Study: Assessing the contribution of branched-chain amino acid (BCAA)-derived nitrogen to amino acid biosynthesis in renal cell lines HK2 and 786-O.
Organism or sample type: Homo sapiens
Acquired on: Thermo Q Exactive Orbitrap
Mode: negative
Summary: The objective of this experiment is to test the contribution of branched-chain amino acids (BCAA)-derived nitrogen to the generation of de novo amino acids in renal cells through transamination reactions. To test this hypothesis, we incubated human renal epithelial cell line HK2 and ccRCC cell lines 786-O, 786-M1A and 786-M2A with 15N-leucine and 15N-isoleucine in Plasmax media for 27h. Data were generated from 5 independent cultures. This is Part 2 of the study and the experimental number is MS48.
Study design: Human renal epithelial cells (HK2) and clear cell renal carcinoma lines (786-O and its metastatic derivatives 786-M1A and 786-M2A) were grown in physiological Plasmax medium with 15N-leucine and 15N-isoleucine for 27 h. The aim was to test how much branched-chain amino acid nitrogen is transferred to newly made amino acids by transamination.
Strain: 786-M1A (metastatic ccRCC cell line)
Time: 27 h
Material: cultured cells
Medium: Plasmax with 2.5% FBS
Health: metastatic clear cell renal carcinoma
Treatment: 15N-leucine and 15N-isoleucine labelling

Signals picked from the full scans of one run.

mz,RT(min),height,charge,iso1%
147.029,13.58,2.2e5,-,-
294.992,13.58,2.1e5,-,-
76.970,13.58,2.0e5,-,-
205.034,13.58,1.9e5,-,-
80.917,13.58,1.8e5,-,-
117.055,13.58,8.8e4,-,-
293.996,13.58,5.8e4,-,-
372.970,13.60,8.4e4,-,-
84.009,13.62,6.5e5,-,-
191.027,13.62,2.2e5,-,-
191.005,13.62,8.9e4,-,-
191.035,13.62,6.3e4,-,-
190.998,13.62,5.5e4,-,-
113.035,13.62,5.1e4,-,-
190.992,13.64,2.5e5,-,-
125.900,13.64,2.0e5,-,-
191.045,13.64,1.7e5,-,-
175.024,13.64,7.5e4,-,-
191.054,13.64,5.7e4,-,-
96.973,13.69,6.4e4,-,-
96.977,13.71,2.0e5,-,-
380.850,13.71,8.1e4,-,-
316.849,13.71,6.2e4,-,-
80.917,13.73,2.0e5,-,-
191.048,13.73,1.5e5,-,-
305.075,13.73,9.6e4,-,-
131.034,13.73,8.6e4,-,-
190.987,13.73,6.8e4,-,-
402.832,13.73,5.3e4,-,-
140.071,13.73,5.1e4,-,-
124.121,13.73,5.1e4,-,-
121.029,13.75,7.8e5,-,-
103.999,13.75,4.6e5,-,-
98.024,13.75,2.7e5,-,-
304.078,13.75,1.8e5,-,-
76.970,13.75,1.7e5,-,-
92.021,13.75,1.2e5,-,-
191.032,13.75,1.2e5,-,-
300.884,13.75,7.9e4,-,-
166.022,13.75,5.4e4,-,-
105.936,13.77,6.4e5,-,-
190.999,13.77,5.7e4,-,-
153.066,13.79,7.5e5,-,-
85.029,13.79,2.4e5,-,-
178.844,13.79,5.6e4,-,-
96.977,13.81,2.0e5,-,-
117.019,13.81,1.9e5,-,-
125.900,13.81,1.9e5,-,-
78.919,13.81,1.7e5,-,-
154.998,13.81,1.0e5,-,-
96.972,13.81,8.5e4,-,-
505.927,13.81,7.1e4,-,-
268.739,13.81,5.6e4,-,-
76.970,13.83,2.0e5,-,-
179.055,13.83,6.0e4,-,-
204.033,13.86,1.6e5,-,-
219.164,13.86,9.3e4,-,-
504.943,13.86,6.1e4,-,-
248.023,13.88,3.5e5,1,10
422.087,13.88,1.3e5,-,-
198.954,13.88,8.5e4,-,-
172.957,13.90,9.3e5,-,-
129.092,13.90,5.3e5,-,-
483.957,13.90,3.5e5,-,-
294.867,13.90,8.7e4,-,-
135.056,13.90,5.9e4,-,-
161.045,13.90,5.8e4,-,-
504.927,13.94,2.0e5,-,-
125.900,13.94,2.0e5,-,-
190.991,13.94,5.1e4,-,-
103.999,13.96,4.3e5,-,-
96.973,13.96,6.4e4,-,-
75.008,13.96,5.4e4,-,-
382.821,13.96,5.4e4,-,-
129.092,13.98,4.8e5,-,-
80.917,13.98,2.2e5,-,-
99.926,13.98,1.3e5,-,-
219.185,13.98,7.1e4,-,-
157.123,14.00,9.6e5,-,-
87.008,14.00,1.3e5,-,-
332.859,14.00,1.0e5,-,-
484.963,14.00,7.1e4,-,-
260.891,14.02,1.3e5,-,-
442.016,14.02,1.1e5,-,-
601.008,14.02,9.1e4,-,-
289.009,14.02,6.5e4,-,-
113.024,14.02,5.5e4,-,-
76.970,14.05,1.7e5,-,-
251.961,14.05,9.2e4,-,-
194.896,14.05,5.7e4,-,-
428.837,14.05,5.1e4,-,-
239.139,14.07,4.1e5,-,-
254.881,14.07,2.7e5,-,-
252.883,14.07,2.4e5,-,-
350.860,14.07,2.3e5,1,36
80.917,14.07,2.3e5,-,-
117.928,14.07,2.2e5,-,-
330.861,14.07,1.0e5,-,-
188.092,14.07,5.2e4,-,-
255.881,14.07,5.1e4,-,-
78.959,14.09,7.4e5,-,-
194.914,14.09,5.1e4,-,-
157.123,14.13,9.4e5,-,-
235.953,14.13,4.3e5,-,-
313.930,14.13,3.2e5,-,-
96.960,14.13,2.0e5,-,-
94.993,14.15,2.5e5,-,-
120.045,14.15,6.2e4,-,-
194.896,14.15,5.3e4,-,-
176.894,14.15,5.1e4,-,-
156.012,14.20,2.0e5,-,-
294.178,14.20,5.9e4,-,-
129.092,14.22,4.8e5,-,-
99.925,14.22,1.3e5,-,-
103.999,14.26,3.2e5,-,-
78.919,14.26,1.8e5,-,-
85.029,14.26,1.7e5,-,-
96.978,14.28,2.0e5,-,-
131.082,14.28,1.5e5,-,-
98.024,14.33,2.6e5,-,-
130.050,14.35,8.9e4,-,-
240.143,14.37,7.1e4,-,-
251.469,14.37,5.8e4,-,-
481.976,14.39,3.8e5,1,12
102.056,14.39,2.3e5,-,-
85.029,14.39,2.0e5,-,-
118.918,14.39,1.5e5,-,-
219.166,14.39,7.7e4,-,-
314.930,14.39,5.1e4,-,-
94.993,14.44,2.7e5,-,-
129.092,14.46,4.8e5,-,-
99.925,14.48,1.2e5,-,-
125.900,14.50,1.7e5,-,-
219.186,14.52,7.5e4,-,-
194.914,14.52,6.3e4,-,-
138.019,14.57,5.1e5,-,-
94.993,14.61,3.2e5,-,-
110.024,14.61,8.3e4,-,-
157.123,14.63,9.4e5,-,-
96.960,14.63,1.6e5,-,-
209.008,14.63,1.3e5,-,-
192.911,14.65,4.1e5,-,-
273.882,14.65,3.2e5,-,-
94.992,14.65,2.9e5,-,-
103.999,14.65,2.6e5,-,-
270.888,14.65,1.0e5,-,-
196.903,14.67,3.3e5,-,-
303.047,14.67,2.0e5,-,-
274.880,14.67,1.4e5,-,-
216.051,14.67,1.2e5,-,-
110.024,14.67,9.0e4,-,-
321.058,14.70,8.3e5,1,12
80.917,14.70,2.6e5,-,-
125.900,14.70,1.6e5,-,-
240.051,14.70,1.4e5,-,-
159.527,14.70,1.3e5,-,-
118.926,14.70,9.1e4,-,-
96.977,14.72,2.1e5,-,-
342.043,14.72,1.7e5,-,-
219.164,14.74,7.9e4,-,-
157.123,14.76,9.2e5,-,-
153.071,14.76,6.4e4,-,-
338.988,14.78,2.6e5,-,-
98.024,14.78,2.5e5,-,-
280.873,14.78,1.0e5,-,-
211.133,14.78,6.9e4,-,-
99.926,14.82,1.3e5,-,-
144.975,14.85,4.1e5,-,-
96.977,14.85,1.8e5,-,-
114.934,14.85,1.6e5,-,-
194.914,14.85,5.8e4,-,-
84.009,14.87,6.0e5,-,-
129.092,14.87,5.0e5,-,-
78.919,14.87,1.9e5,-,-
125.900,14.87,1.7e5,-,-
154.036,14.87,5.6e4,-,-
98.024,14.89,2.4e5,-,-
102.056,14.93,2.3e5,-,-
76.970,14.93,2.2e5,-,-
134.047,14.97,1.6e5,-,-
114.056,14.97,1.5e5,-,-
143.915,15.00,2.4e5,-,-
96.977,15.00,2.2e5,-,-
78.919,15.00,1.8e5,-,-
105.936,15.02,6.5e5,-,-
84.009,15.02,6.1e5,1,5
117.928,15.02,3.5e5,-,-
78.959,15.02,3.4e5,-,-
99.925,15.02,1.4e5,-,-
80.917,15.04,2.2e5,-,-
521.982,15.04,2.1e5,-,-
485.198,15.04,9.5e4,-,-
252.485,15.04,7.9e4,-,-
156.942,15.06,5.3e5,-,-
99.926,15.08,1.3e5,-,-
125.900,15.13,1.7e5,-,-
238.127,15.13,1.2e5,-,-
143.915,15.15,2.3e5,-,-
103.999,15.15,2.2e5,-,-
129.055,15.15,1.8e5,-,-
84.009,15.17,5.9e5,-,-
154.947,15.17,5.2e5,-,-
94.993,15.17,3.8e5,-,-
174.954,15.17,1.9e5,-,-
115.003,15.17,1.2e5,-,-
194.914,15.17,5.2e4,-,-
115.920,15.19,8.0e4,-,-
129.092,15.21,4.6e5,-,-
86.024,15.21,6.0e4,-,-
293.175,15.23,2.6e5,-,-
230.075,15.23,5.9e4,-,-
138.019,15.25,5.2e5,-,-
219.185,15.25,8.0e4,-,-
170.082,15.25,6.7e4,-,-
155.946,15.25,6.2e4,-,-
233.924,15.25,5.5e4,-,-
173.957,15.30,2.7e5,-,-
232.924,15.32,3.7e5,-,-
105.936,15.34,7.1e5,-,-
164.035,15.34,1.7e5,-,-
132.923,15.34,9.7e4,-,-
121.029,15.38,6.7e5,-,-
76.970,15.38,2.2e5,-,-
96.984,15.38,7.0e4,-,-
156.942,15.40,6.2e5,-,-
125.900,15.40,1.9e5,-,-
134.894,15.40,1.5e5,-,-
157.123,15.45,8.9e5,-,-
98.024,15.45,2.4e5,-,-
94.993,15.47,4.6e5,-,-
96.977,15.47,2.1e5,-,-
78.959,15.51,2.6e5,-,-
266.740,15.51,5.1e4,-,-
157.123,15.53,8.9e5,-,-
125.900,15.53,1.6e5,-,-
219.166,15.53,6.6e4,-,-
137.035,15.53,5.7e4,-,-
258.890,15.56,1.1e5,-,-
84.009,15.58,5.8e5,-,-
144.975,15.58,4.5e5,-,-
129.092,15.62,4.9e5,-,-
96.977,15.62,2.4e5,-,-
78.959,15.67,2.2e5,-,-
121.029,15.69,6.7e5,-,-
154.947,15.69,4.4e5,-,-
125.900,15.69,1.5e5,-,-
144.975,15.71,4.7e5,-,-
102.056,15.71,2.3e5,-,-
98.024,15.77,2.5e5,-,-
125.900,15.77,1.6e5,-,-
94.993,15.79,5.0e5,-,-
105.936,15.82,7.4e5,-,-
346.844,15.84,1.1e5,-,-
76.970,15.86,2.1e5,-,-
129.092,15.88,4.6e5,-,-
78.959,15.88,2.3e5,-,-
142.917,15.90,1.7e5,-,-
144.975,15.92,4.7e5,-,-
138.019,15.94,5.4e5,-,-
125.900,15.97,1.8e5,-,-
105.936,15.99,6.8e5,-,-
281.150,15.99,1.2e5,-,-
99.926,15.99,1.2e5,-,-
93.019,15.99,8.9e4,-,-
129.092,16.01,4.8e5,-,-
78.959,16.01,1.9e5,-,-
157.123,16.03,9.2e5,-,-
94.993,16.10,6.2e5,-,-
98.024,16.10,2.3e5,-,-
78.959,16.10,2.2e5,-,-
134.961,16.12,2.1e5,-,-
84.009,16.14,5.8e5,-,-
140.919,16.16,1.6e5,-,-
115.003,16.16,9.3e4,-,-
125.900,16.18,1.8e5,-,-
129.092,16.20,4.7e5,-,-
164.939,16.23,6.8e4,-,-
98.024,16.27,2.7e5,-,-
452.808,16.29,5.1e4,-,-
76.970,16.31,2.0e5,-,-
125.900,16.31,1.9e5,-,-
94.993,16.34,6.8e5,-,-
144.975,16.34,5.5e5,-,-
129.055,16.36,1.9e5,-,-
78.959,16.40,1.6e5,-,-
157.123,16.42,9.0e5,-,-
212.834,16.42,7.5e4,-,-
255.900,16.42,5.9e4,-,-
388.833,16.44,5.5e4,-,-
129.092,16.46,4.8e5,-,-
156.942,16.49,7.8e5,-,-
125.900,16.51,1.8e5,-,-
142.917,16.51,1.6e5,-,-
322.861,16.51,5.6e4,-,-
157.123,16.55,8.8e5,-,-
98.024,16.55,2.4e5,-,-
102.056,16.55,2.3e5,-,-
94.964,16.55,1.2e5,-,-
80.012,16.61,2.2e5,-,-
256.890,16.66,9.2e4,-,-
125.900,16.70,1.8e5,-,-
156.942,16.72,8.9e5,-,-
190.918,16.72,7.6e4,-,-
129.092,16.74,4.5e5,-,-
115.003,16.74,1.0e5,-,-
157.123,16.76,8.8e5,-,-
78.919,16.76,2.0e5,-,-
118.009,16.76,7.1e4,-,-
83.036,16.81,5.6e4,-,-
156.942,16.87,9.3e5,-,-
98.024,16.91,2.5e5,-,-
120.972,16.94,1.8e5,-,-
341.868,16.94,7.1e4,-,-
76.970,16.96,2.0e5,-,-
125.900,16.96,1.9e5,-,-
87.008,16.96,1.2e5,-,-
308.882,16.96,7.3e4,-,-
80.012,16.98,2.5e5,-,-
92.025,17.00,6.2e4,-,-
94.993,17.02,8.1e5,-,-
169.098,17.02,1.2e5,-,-
129.092,17.04,4.8e5,-,-
102.056,17.04,2.2e5,-,-
125.900,17.06,1.9e5,-,-
361.864,17.10,8.5e4,-,-
146.965,17.13,7.7e5,-,-
122.967,17.13,3.3e5,-,-
414.846,17.15,6.1e4,-,-
140.978,17.17,2.9e5,-,-
172.969,17.17,7.6e4,-,-
162.959,17.19,7.2e5,-,-
121.029,17.19,6.8e5,-,-
129.092,17.19,4.9e5,-,-
80.917,17.19,2.1e5,-,-
145.123,17.19,1.7e5,-,-
447.832,17.19,5.4e4,-,-
134.961,17.21,2.4e5,-,-
160.949,17.21,7.4e4,-,-
373.855,17.21,5.1e4,-,-
94.993,17.23,8.2e5,-,-
138.019,17.23,5.2e5,-,-
105.936,17.26,8.3e5,-,-
171.847,17.26,1.7e5,-,-
140.965,17.26,1.2e5,-,-
219.186,17.26,8.1e4,-,-
123.902,17.28,6.1e5,-,-
146.024,17.28,1.9e5,-,-
126.905,17.28,7.6e4,-,-
157.123,17.30,9.4e5,-,-
169.849,17.30,5.2e5,-,-
96.988,17.30,4.7e5,-,-
167.851,17.30,3.7e5,-,-
101.981,17.30,2.5e5,-,-
125.900,17.30,2.3e5,-,-
136.962,17.30,1.3e5,-,-
200.932,17.30,7.7e4,-,-
182.931,17.30,7.3e4,-,-
662.768,17.30,6.7e4,-,-
609.786,17.30,5.6e4,-,-
130.963,17.30,5.5e4,-,-
98.024,17.32,2.5e5,-,-
134.985,17.32,1.0e5,-,-
205.935,17.32,6.7e4,-,-
180.951,17.32,6.2e4,-,-
200.941,17.32,5.0e4,-,-
107.934,17.34,4.7e5,-,-
200.957,17.36,2.6e5,-,-
372.892,17.36,1.4e5,-,-
332.900,17.36,1.2e5,-,-
105.936,17.38,8.7e5,-,-
224.915,17.38,5.6e5,-,-
196.935,17.38,3.4e5,-,-
194.868,17.38,1.8e5,-,-
564.789,17.38,1.4e5,-,-
306.896,17.40,2.6e5,-,-
118.951,17.40,2.1e5,-,-
258.908,17.40,2.0e5,-,-
199.955,17.40,2.0e5,-,-
191.950,17.40,1.6e5,-,-
394.849,17.42,9.6e5,-,-
436.843,17.42,4.0e5,-,-
82.973,17.42,3.3e5,-,-
246.929,17.42,2.6e5,-,-
180.958,17.42,2.6e5,-,-
228.912,17.42,2.0e5,-,-
228.941,17.44,7.6e5,-,-
123.970,17.44,5.3e5,-,-
162.937,17.44,5.1e5,-,-
228.897,17.44,4.5e5,-,-
211.952,17.44,4.3e5,-,-
500.814,17.44,4.3e5,-,-
100.975,17.44,3.3e5,-,-
330.879,17.44,3.0e5,-,-
690.274,17.44,3.0e5,-,-
290.932,17.44,3.0e5,-,-
100.994,17.44,2.9e5,-,-
334.832,17.44,2.6e5,-,-
288.886,17.44,2.4e5,-,-
188.912,17.44,2.4e5,-,-
297.914,17.44,2.2e5,-,-
